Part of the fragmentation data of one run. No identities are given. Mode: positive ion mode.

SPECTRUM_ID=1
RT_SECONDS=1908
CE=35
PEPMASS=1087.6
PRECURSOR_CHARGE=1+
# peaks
1070.5|0.245
1053.6|0.134
1051.7|0.247
1044.4|0.126
1025.5|0.527
1003.1|1.000
984.1|0.163
942.6|0.260
927.5|0.178
911.8|0.472
908.6|0.265
905.4|0.297
849.7|0.222
847.5|0.295
845.3|0.271
818.5|0.317
792.4|0.424
785.0|0.193
761.3|0.065
699.4|0.188
692.3|0.594
583.0|0.179
392.3|0.174

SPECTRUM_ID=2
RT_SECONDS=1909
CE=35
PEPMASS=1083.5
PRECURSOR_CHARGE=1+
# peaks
1052.3|0.288
1039.9|0.314
1020.7|0.112
1004.5|0.449
999.4|0.409
996.5|1.000
980.8|0.307
967.6|0.471
960.2|0.172
930.3|0.067
921.9|0.234
904.8|0.381
864.5|0.437
856.5|0.505
776.7|0.419
760.4|0.217
757.1|0.250
655.3|0.434
608.5|0.428
368.9|0.326
341.1|0.137

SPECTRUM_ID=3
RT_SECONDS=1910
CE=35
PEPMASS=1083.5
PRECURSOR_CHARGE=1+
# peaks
937.2|1.000
936.5|0.174
921.1|0.046
902.9|0.036
775.2|0.209
774.6|0.092
757.0|0.297
745.1|0.106
739.1|0.232
631.2|0.030
613.5|0.100
612.8|0.044
599.1|0.310
595.4|0.112
581.0|0.258
563.2|0.044
455.2|0.134
437.3|0.164
419.3|0.056

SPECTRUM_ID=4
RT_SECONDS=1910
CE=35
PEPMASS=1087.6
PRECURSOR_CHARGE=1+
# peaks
1070.8|0.266
1069.2|1.000
1068.5|0.416
1055.5|0.357
1053.6|0.145
1043.5|0.422
1041.7|0.350
1040.2|0.508
1027.8|0.272
1007.3|0.184
1001.6|0.339
986.6|0.267
949.3|0.157
925.4|0.363
906.9|0.151
885.1|0.405
811.2|0.132
726.3|0.416
705.2|0.075
658.0|0.192
537.3|0.221

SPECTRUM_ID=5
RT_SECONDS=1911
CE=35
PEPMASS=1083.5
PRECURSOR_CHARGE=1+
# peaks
1067.1|0.324
1066.4|0.326
1045.9|1.000
1021.8|0.122
1011.5|0.858
1007.7|0.787
999.2|0.657
944.6|0.595
938.1|0.491
922.8|0.276
921.7|0.122
899.6|0.769
874.4|0.604
815.0|0.796
803.6|0.227
776.4|0.858
773.6|0.463
760.7|0.818
760.0|0.937
749.8|0.350
743.2|0.702
702.1|0.081
643.5|0.283
635.6|0.349
592.2|0.314
525.8|0.211
504.0|0.218
332.4|0.614

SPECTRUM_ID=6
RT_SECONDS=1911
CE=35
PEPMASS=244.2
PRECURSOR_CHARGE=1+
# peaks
226.2|1.000

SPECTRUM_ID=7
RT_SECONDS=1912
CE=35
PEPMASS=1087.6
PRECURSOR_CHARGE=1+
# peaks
1079.2|0.642
1070.1|0.435
1030.6|1.000
1025.3|0.234
1003.5|0.375
1001.7|0.321
949.7|0.294
943.7|0.076
926.7|0.327
911.9|0.108
896.6|0.642
876.2|0.479
803.6|0.157
802.7|0.119
800.8|0.425
760.3|0.153
745.6|0.196
671.4|0.174
556.3|0.126
466.3|0.184
457.1|0.487
354.4|0.260
341.3|0.207

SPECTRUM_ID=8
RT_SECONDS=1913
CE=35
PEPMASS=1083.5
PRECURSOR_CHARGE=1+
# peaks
937.2|1.000
936.4|0.088
775.0|0.300
757.0|0.268
745.2|0.100
739.3|0.200
631.0|0.038
613.2|0.112
599.2|0.312
595.3|0.129
581.1|0.217
563.1|0.046
455.2|0.080
437.4|0.153
419.4|0.075

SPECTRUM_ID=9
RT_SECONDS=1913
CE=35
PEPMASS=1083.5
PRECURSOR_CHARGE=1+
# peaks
1065.1|0.551
1055.6|0.199
1054.1|0.449
1052.3|0.163
1047.4|0.290
1040.8|0.311
1038.2|0.229
1025.5|0.313
1022.6|0.348
1010.5|0.092
1000.9|0.882
999.6|0.362
997.5|0.454
982.7|0.270
966.1|0.107
948.7|0.285
938.0|0.812
933.7|0.247
922.5|0.509
919.7|0.241
906.6|0.107
828.9|0.581
776.7|0.181
775.2|0.613
769.2|0.576
749.4|0.220
743.9|1.000
730.7|0.193
683.6|0.153
651.3|0.240
627.5|0.168
600.3|0.129
529.6|0.230
507.3|0.251
455.1|0.123
405.4|0.235

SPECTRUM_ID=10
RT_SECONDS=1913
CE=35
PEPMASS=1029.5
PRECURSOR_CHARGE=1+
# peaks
1011.4|0.324
1009.7|0.387
984.8|0.769
983.2|0.417
981.4|0.470
969.1|0.129
967.7|0.232
926.7|0.785
916.2|0.666
915.2|0.102
900.5|0.538
899.4|0.444
867.6|0.238
859.7|0.375
853.8|0.258
705.6|0.230
704.8|0.393
703.1|1.000
691.7|0.306
633.2|0.538
604.5|0.494
584.6|0.631
581.0|0.744
365.3|0.448
333.1|0.494

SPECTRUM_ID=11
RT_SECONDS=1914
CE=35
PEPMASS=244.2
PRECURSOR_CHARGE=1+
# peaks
226.2|1.000

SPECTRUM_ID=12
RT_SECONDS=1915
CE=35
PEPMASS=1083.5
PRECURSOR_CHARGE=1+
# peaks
937.1|1.000
936.5|0.088
775.1|0.310
774.4|0.050
757.1|0.218
756.4|0.061
745.1|0.090
739.1|0.184
613.3|0.073
599.2|0.346
598.6|0.033
595.3|0.136
581.3|0.185
580.6|0.038
563.4|0.049
455.3|0.107
437.4|0.177
419.4|0.086

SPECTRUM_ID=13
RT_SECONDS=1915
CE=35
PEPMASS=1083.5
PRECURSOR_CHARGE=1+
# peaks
1066.0|0.283
1054.2|0.156
1040.4|0.557
1038.5|0.490
1034.1|1.000
999.6|0.324
998.4|0.279
965.8|0.251
964.3|0.086
943.5|0.242
938.2|0.343
937.2|0.293
921.7|0.302
892.2|0.265
778.5|0.125
776.4|0.425
775.0|0.069
763.3|0.121
731.3|0.354
717.5|0.121
714.5|0.173
688.1|0.230
660.3|0.199
655.3|0.129
633.4|0.441
549.5|0.078
509.3|0.411
491.6|0.174
487.4|0.409

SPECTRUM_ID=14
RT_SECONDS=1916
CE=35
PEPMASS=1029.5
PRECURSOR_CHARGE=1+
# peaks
1013.6|0.756
1011.6|0.234
1008.6|0.131
1007.9|0.065
1006.6|0.054
997.4|0.397
985.4|1.000
982.2|0.383
967.4|0.420
966.1|0.391
947.9|0.099
943.7|0.229
923.5|0.825
916.6|0.119
906.6|0.136
905.5|0.062
903.0|0.218
899.4|0.057
886.9|0.254
870.2|0.115
866.9|0.119
848.7|0.096
803.2|0.107
755.4|0.254
709.8|0.053
704.6|0.302
702.8|0.632
685.4|0.363
556.4|0.096
507.3|0.130
467.5|0.158
433.6|0.166

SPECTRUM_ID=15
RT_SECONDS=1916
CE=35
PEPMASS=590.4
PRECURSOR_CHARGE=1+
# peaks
580.8|0.109
575.2|0.574
572.3|0.362
560.5|0.133
558.2|0.112
556.5|0.084
554.9|0.164
553.7|0.170
548.2|0.081
546.4|0.107
545.3|0.112
537.3|0.086
531.4|0.090
528.2|0.217
519.3|0.110
504.4|0.115
503.4|0.103
492.4|0.096
431.3|0.103
428.2|0.133
400.6|0.099
390.9|0.114
388.5|0.200
368.7|0.138
367.2|0.123
334.2|0.093
329.2|0.118
307.2|1.000
306.5|0.279
289.3|0.625
277.4|0.134
271.4|0.448
251.5|0.084
187.2|0.084
179.2|0.097
173.3|0.098

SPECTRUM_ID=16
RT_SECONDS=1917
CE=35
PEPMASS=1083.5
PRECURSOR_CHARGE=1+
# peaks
937.1|1.000
936.5|0.131
920.9|0.034
775.1|0.275
774.5|0.068
757.1|0.258
756.2|0.060
745.1|0.111
739.3|0.156
738.6|0.043
631.1|0.046
613.3|0.071
599.1|0.318
595.3|0.145
581.1|0.212
563.3|0.053
455.3|0.076
437.5|0.161
419.4|0.102

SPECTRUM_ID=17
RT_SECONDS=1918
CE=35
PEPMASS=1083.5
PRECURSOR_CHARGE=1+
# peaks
1057.4|0.239
1052.8|0.215
1040.9|0.806
1022.5|0.085
999.7|1.000
942.5|0.223
937.2|0.129
873.2|0.356
861.6|0.106
829.4|0.671
819.6|0.211
810.2|0.542
776.5|0.128
655.5|0.057
644.3|0.347
349.3|0.078

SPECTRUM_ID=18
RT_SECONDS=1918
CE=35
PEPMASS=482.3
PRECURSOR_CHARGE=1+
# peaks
464.8|1.000
463.6|0.072
450.1|0.065
447.1|0.516
446.5|0.221
429.1|0.049
358.6|0.039
287.2|0.067
216.8|0.098

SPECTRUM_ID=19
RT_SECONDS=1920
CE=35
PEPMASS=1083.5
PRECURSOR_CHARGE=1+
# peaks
1065.9|0.513
1043.2|0.408
1039.6|1.000
1023.9|0.211
1021.0|0.086
998.4|0.200
993.7|0.533
943.5|0.246
920.7|0.120
899.3|0.601
851.7|0.052
802.5|0.393
788.7|0.059
775.2|0.468
731.4|0.360
694.4|0.069
596.8|0.128
595.2|0.228
573.2|0.267
433.4|0.408
400.8|0.271
305.3|0.414

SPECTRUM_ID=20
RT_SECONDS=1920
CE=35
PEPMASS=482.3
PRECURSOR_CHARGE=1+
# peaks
464.8|1.000
464.0|0.109
463.4|0.051
450.3|0.037
447.0|0.742
446.1|0.042
428.6|0.037
287.3|0.056
249.0|0.037
231.1|0.042
216.9|0.112

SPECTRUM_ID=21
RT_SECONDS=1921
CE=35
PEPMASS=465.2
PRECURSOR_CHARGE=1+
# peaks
447.3|0.666
446.7|0.523
442.5|0.038
429.3|0.078
428.5|0.031
427.4|0.043
419.2|0.118
407.3|0.158
405.2|0.048
403.4|0.105
391.5|0.052
384.4|0.041
383.4|0.032
382.7|0.033
380.1|0.049
377.3|0.067
367.4|0.037
364.6|0.034
361.2|0.078
359.0|0.036
351.2|0.060
319.0|0.034
309.6|0.053
307.2|0.058
249.1|0.049
235.5|0.037
217.1|0.059
172.1|0.131
171.2|1.000

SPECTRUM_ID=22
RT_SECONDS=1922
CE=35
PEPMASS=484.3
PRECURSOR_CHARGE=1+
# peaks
466.0|0.063
465.4|0.033
447.8|0.046
392.7|0.046
304.9|0.106
284.0|0.097
282.2|0.331
267.0|0.030
248.9|1.000
231.0|0.184

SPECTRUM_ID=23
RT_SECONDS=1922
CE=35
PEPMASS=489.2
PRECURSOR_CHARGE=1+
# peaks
431.3|0.406
401.2|0.104
387.3|0.051
357.2|0.147
287.1|1.000

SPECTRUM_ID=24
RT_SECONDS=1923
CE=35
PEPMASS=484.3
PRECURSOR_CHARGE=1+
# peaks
467.3|0.040
441.4|0.046
393.8|0.031
393.0|0.045
353.3|0.036
322.8|0.041
304.7|0.068
285.3|0.069
284.3|0.142
283.2|0.141
282.1|0.302
266.4|0.053
250.1|0.422
249.0|1.000
232.1|0.082
230.9|0.175

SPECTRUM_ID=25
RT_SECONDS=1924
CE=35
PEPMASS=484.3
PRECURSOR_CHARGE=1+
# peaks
392.6|0.055
305.0|0.086
304.3|0.041
284.1|0.136
282.1|0.341
267.0|0.037
248.9|1.000
231.0|0.184

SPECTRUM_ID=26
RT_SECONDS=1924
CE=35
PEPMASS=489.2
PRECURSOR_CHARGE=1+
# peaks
431.3|0.386
401.3|0.086
387.2|0.052
357.2|0.155
287.1|1.000

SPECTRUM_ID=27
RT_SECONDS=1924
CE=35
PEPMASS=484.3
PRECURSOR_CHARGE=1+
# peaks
392.7|0.039
304.9|0.089
304.2|0.037
284.1|0.114
282.1|0.289
248.9|1.000
231.0|0.173

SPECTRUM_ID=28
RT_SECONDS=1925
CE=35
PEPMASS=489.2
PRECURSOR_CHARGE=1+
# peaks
432.3|0.438
431.3|0.233
402.2|0.098
401.1|0.065
388.4|0.044
387.4|0.037
358.2|0.129
357.2|0.119
288.1|0.507
287.1|1.000

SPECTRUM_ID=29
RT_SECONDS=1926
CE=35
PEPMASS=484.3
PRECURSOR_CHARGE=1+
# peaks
392.9|0.034
304.9|0.089
284.1|0.132
282.1|0.328
248.9|1.000
231.1|0.163
230.4|0.035

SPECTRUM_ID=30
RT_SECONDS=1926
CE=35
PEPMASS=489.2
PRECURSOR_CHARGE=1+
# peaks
431.3|0.383
401.2|0.104
387.3|0.052
357.2|0.152
287.2|1.000

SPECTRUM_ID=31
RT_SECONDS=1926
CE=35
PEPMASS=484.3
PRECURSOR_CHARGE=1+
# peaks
305.8|0.069
304.8|0.083
285.2|0.093
284.2|0.119
283.1|0.214
282.1|0.320
267.0|0.032
266.4|0.033
250.1|0.564
249.0|1.000
248.2|0.115
232.1|0.140
231.1|0.167

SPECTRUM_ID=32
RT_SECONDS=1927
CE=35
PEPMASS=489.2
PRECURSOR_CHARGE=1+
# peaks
432.3|0.576
431.3|0.119
402.2|0.112
401.2|0.041
388.3|0.051
358.3|0.172
357.2|0.101
288.1|0.705
287.2|1.000

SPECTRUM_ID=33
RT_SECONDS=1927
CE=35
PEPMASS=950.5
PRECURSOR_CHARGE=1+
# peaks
932.5|0.620
907.7|0.074
906.4|1.000
901.3|0.133
891.8|0.156
890.6|0.071
864.4|0.077
862.3|0.171
854.5|0.141
846.3|0.257
818.3|0.116
805.4|0.065
803.5|0.239
788.4|0.205
758.5|0.173
740.6|0.048
721.5|0.103
692.7|0.133
681.6|0.091
608.3|0.042
543.5|0.181
541.5|0.185
510.0|0.088
495.7|0.053
474.0|0.086
471.3|0.138
460.5|0.086
348.5|0.036

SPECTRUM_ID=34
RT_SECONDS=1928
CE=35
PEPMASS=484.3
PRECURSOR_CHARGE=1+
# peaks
392.8|0.035
304.8|0.098
284.2|0.123
282.1|0.338
266.6|0.061
248.9|1.000
231.2|0.164
230.5|0.031

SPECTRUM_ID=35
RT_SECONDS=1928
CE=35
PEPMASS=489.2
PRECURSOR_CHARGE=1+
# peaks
431.3|0.383
401.3|0.086
387.3|0.049
357.1|0.145
287.1|1.000

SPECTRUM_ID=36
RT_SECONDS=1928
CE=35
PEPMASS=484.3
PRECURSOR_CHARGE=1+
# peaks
393.6|0.066
305.9|0.080
304.8|0.066
285.2|0.089
284.1|0.159
283.1|0.367
282.1|0.316
267.0|0.032
266.0|0.033
250.0|0.622
249.0|1.000
232.0|0.120
231.0|0.211
201.9|0.041

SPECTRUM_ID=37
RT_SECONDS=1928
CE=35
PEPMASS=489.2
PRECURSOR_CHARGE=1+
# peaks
432.3|0.412
431.3|0.201
402.3|0.093
401.2|0.059
388.4|0.045
358.3|0.114
357.3|0.121
288.2|0.521
287.1|1.000

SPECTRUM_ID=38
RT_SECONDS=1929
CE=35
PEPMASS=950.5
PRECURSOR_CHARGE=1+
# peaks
932.2|0.994
930.5|0.229
917.9|0.289
906.5|0.735
904.3|0.597
888.5|0.205
869.5|0.442
826.4|0.764
812.0|1.000
802.9|0.320
760.1|0.578
743.4|0.170
682.6|0.463
681.5|0.236
666.5|0.067
560.6|0.076
510.4|0.301
481.2|0.080
379.4|0.186

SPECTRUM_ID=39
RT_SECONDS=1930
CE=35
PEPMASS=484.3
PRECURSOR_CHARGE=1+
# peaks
392.6|0.059
304.7|0.120
284.1|0.115
282.1|0.332
266.8|0.039
248.9|1.000
231.1|0.187

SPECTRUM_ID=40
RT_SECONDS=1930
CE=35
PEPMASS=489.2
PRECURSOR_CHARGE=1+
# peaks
431.3|0.384
401.2|0.085
387.3|0.051
357.2|0.151
287.1|1.000

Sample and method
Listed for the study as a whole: Medicago truncatula, blank sample
Mass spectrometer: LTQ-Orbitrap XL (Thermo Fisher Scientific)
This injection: treatment: 34S-labeled; organism: Medicago truncatula; cultivar: Jemalong A17
Dataset: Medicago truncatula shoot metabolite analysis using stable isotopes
